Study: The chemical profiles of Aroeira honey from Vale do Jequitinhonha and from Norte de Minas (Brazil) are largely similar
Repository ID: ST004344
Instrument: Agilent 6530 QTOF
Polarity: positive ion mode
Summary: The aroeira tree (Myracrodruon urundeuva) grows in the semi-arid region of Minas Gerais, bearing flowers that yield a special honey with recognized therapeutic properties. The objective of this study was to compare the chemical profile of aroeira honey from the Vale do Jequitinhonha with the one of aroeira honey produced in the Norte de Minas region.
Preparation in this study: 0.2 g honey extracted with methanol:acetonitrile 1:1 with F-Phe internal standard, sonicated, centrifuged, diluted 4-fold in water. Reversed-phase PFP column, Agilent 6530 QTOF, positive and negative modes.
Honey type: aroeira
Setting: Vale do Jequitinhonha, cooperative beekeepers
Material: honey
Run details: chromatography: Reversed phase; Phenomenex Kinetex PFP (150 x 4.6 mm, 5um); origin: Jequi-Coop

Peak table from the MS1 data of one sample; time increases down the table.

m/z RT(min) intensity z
105.070 11.18 3.5e3 -
420.199 11.18 1.9e3 -
120.044 11.18 1.8e3 -
278.137 11.18 1.8e3 -
444.244 11.18 1.2e3 -
421.207 11.18 1.0e3 -
223.068 11.18 9.8e2 -
340.178 11.19 3.1e3 2
657.366 11.19 3.0e3 1
118.919 11.19 2.7e3 -
169.122 11.19 1.4e3 -
109.066 11.19 1.2e3 -
215.125 11.19 1.2e3 -
366.144 11.19 1.1e3 -
158.060 11.19 1.1e3 -
149.058 11.19 2.7e3 -
151.112 11.19 2.5e3 -
123.116 11.19 2.3e3 -
161.060 11.19 2.0e3 -
182.191 11.19 1.7e3 -
415.129 11.19 1.2e3 -
531.301 11.19 9.6e2 -
235.165 11.19 9.5e2 -
316.161 11.19 9.5e2 -
216.978 11.19 9.4e2 -
362.218 11.20 2.4e3 -
420.203 11.20 2.1e3 -
348.090 11.20 1.2e3 -
548.328 11.20 1.2e3 -
348.166 11.20 1.1e3 -
202.083 11.20 1.1e3 -
363.220 11.20 1.1e3 -
325.110 11.20 1.0e3 -
204.888 11.20 9.7e2 -
579.291 11.20 9.5e2 -
305.065 11.21 1.7e3 -
331.176 11.21 1.3e3 -
137.097 11.21 1.1e3 -
111.011 11.21 1.0e3 -
151.030 11.21 1.0e3 -
248.091 11.22 2.9e3 -
241.944 11.22 2.4e3 -
165.091 11.22 2.1e3 -
387.161 11.22 2.1e3 -
153.090 11.22 1.6e3 -
371.166 11.22 1.5e3 -
445.179 11.22 1.4e3 -
133.100 11.22 1.3e3 -
221.079 11.22 1.3e3 -
339.138 11.22 1.2e3 -
317.117 11.22 1.1e3 -
221.117 11.22 1.1e3 -
441.293 11.22 1.0e3 -
483.177 11.23 3.7e3 1
251.089 11.23 2.3e3 -
312.121 11.23 2.2e3 -
459.164 11.23 2.0e3 -
114.092 11.23 1.4e3 -
229.143 11.23 1.3e3 -
303.113 11.23 1.1e3 -
160.991 11.24 4.0e3 -
105.034 11.24 1.5e3 -
350.101 11.24 1.5e3 -
102.128 11.24 2.2e3 -
353.301 11.24 1.6e3 -
133.050 11.24 1.1e3 -
307.114 11.24 1.1e3 -
415.126 11.24 1.1e3 -
223.068 11.24 1.0e3 -
943.992 11.25 1.9e3 -
109.076 11.25 1.6e3 -
360.276 11.25 1.2e3 -
317.154 11.25 1.0e3 -
132.101 11.25 9.5e2 -
299.140 11.26 3.2e3 1
159.082 11.26 1.8e3 -
287.149 11.26 1.4e3 -
198.127 11.26 1.1e3 -
449.790 11.27 1.7e3 -
255.085 11.27 1.2e3 -
231.146 11.27 1.1e3 -
924.015 11.27 1.0e3 -
393.209 11.27 9.4e2 -
151.028 11.28 1.1e3 -
122.127 11.28 1.0e3 -
119.085 11.28 1.0e3 -
391.284 11.29 2.2e3 -
243.121 11.29 1.2e3 -
325.272 11.29 9.6e2 -
115.961 11.29 9.5e2 -
145.065 11.29 9.4e2 -
144.176 11.30 1.6e3 -
279.159 11.30 1.6e3 -
317.115 11.30 9.9e2 -
141.956 11.30 9.4e2 -
144.045 11.30 2.0e3 -
195.099 11.30 1.3e3 -
167.108 11.30 1.2e3 -
261.044 11.30 1.1e3 -
109.101 11.31 3.6e3 -
239.126 11.31 1.7e3 -
349.188 11.31 1.0e3 -
140.954 11.31 9.3e2 -
186.091 11.31 9.2e2 -
253.103 11.32 1.8e3 -
116.930 11.32 1.4e3 -
227.128 11.33 1.7e3 -
110.069 11.33 1.0e3 -
211.130 11.34 2.0e3 -
125.987 11.34 1.9e3 -
141.959 11.34 1.5e3 -
135.116 11.34 1.3e3 -
254.080 11.34 1.3e3 -
181.122 11.34 1.3e3 -
137.096 11.34 1.0e3 -
151.033 11.34 9.8e2 -
273.099 11.35 1.6e3 -
139.111 11.35 1.0e3 -
391.228 11.35 9.3e2 -
271.151 11.35 2.3e3 -
141.091 11.35 1.5e3 -
133.065 11.35 1.2e3 -
299.109 11.35 1.2e3 -
352.213 11.35 9.9e2 -
121.100 11.36 1.6e3 -
116.977 11.36 1.4e3 -
153.131 11.37 1.5e3 -
417.144 11.37 1.1e3 -
162.111 11.37 9.9e2 -
701.395 11.38 1.8e3 -
388.163 11.38 1.6e3 -
441.802 11.39 1.2e3 -
348.121 11.40 1.9e3 -
135.082 11.40 1.2e3 -
317.120 11.40 1.2e3 -
287.019 11.40 1.0e3 -
341.265 11.40 1.0e3 -
311.144 11.40 9.7e2 -
427.102 11.40 1.4e3 -
223.064 11.40 1.3e3 -
127.979 11.40 1.1e3 -
144.079 11.40 1.0e3 -
264.054 11.41 3.2e3 -
387.160 11.41 2.9e3 -
255.119 11.41 2.8e3 -
367.141 11.41 2.6e3 -
221.064 11.41 2.2e3 -
247.087 11.41 1.6e3 -
271.086 11.41 1.1e3 -
305.155 11.41 1.1e3 -
178.977 11.41 1.0e3 -
597.310 11.42 3.4e3 1
231.067 11.42 3.3e3 -
193.017 11.42 3.1e3 -
420.201 11.42 2.7e3 1
377.086 11.42 2.5e3 -
178.999 11.42 2.3e3 -
483.171 11.42 2.2e3 1
191.000 11.42 2.1e3 -
385.080 11.42 2.1e3 -
559.117 11.42 1.7e3 -
439.055 11.42 1.5e3 -
223.028 11.42 1.5e3 -
575.091 11.42 1.5e3 -
353.304 11.42 1.3e3 -
123.078 11.42 1.3e3 -
430.118 11.42 1.2e3 -
450.211 11.42 1.2e3 -
254.111 11.42 1.2e3 -
161.027 11.42 1.1e3 -
581.107 11.42 1.0e3 -
242.989 11.42 9.8e2 -
364.120 11.42 9.5e2 -
147.981 11.42 9.4e2 -
210.968 11.43 3.5e3 -
225.016 11.43 3.3e3 1
220.025 11.43 3.2e3 -
108.056 11.43 2.9e3 -
389.119 11.43 2.2e3 -
235.095 11.43 2.0e3 -
163.007 11.43 1.9e3 -
249.076 11.43 1.8e3 -
521.165 11.43 1.7e3 -
107.047 11.43 1.7e3 -
369.061 11.43 1.6e3 -
194.121 11.43 1.5e3 -
209.010 11.43 1.5e3 -
167.035 11.43 1.5e3 -
211.065 11.43 1.4e3 -
339.112 11.43 1.4e3 -
202.012 11.43 1.4e3 -
313.178 11.43 1.3e3 -
365.110 11.43 1.3e3 -
240.993 11.43 1.2e3 -
455.033 11.43 1.2e3 -
111.090 11.43 1.2e3 -
451.020 11.43 1.2e3 -
222.021 11.43 1.1e3 -
575.161 11.43 1.1e3 -
165.054 11.43 1.1e3 -
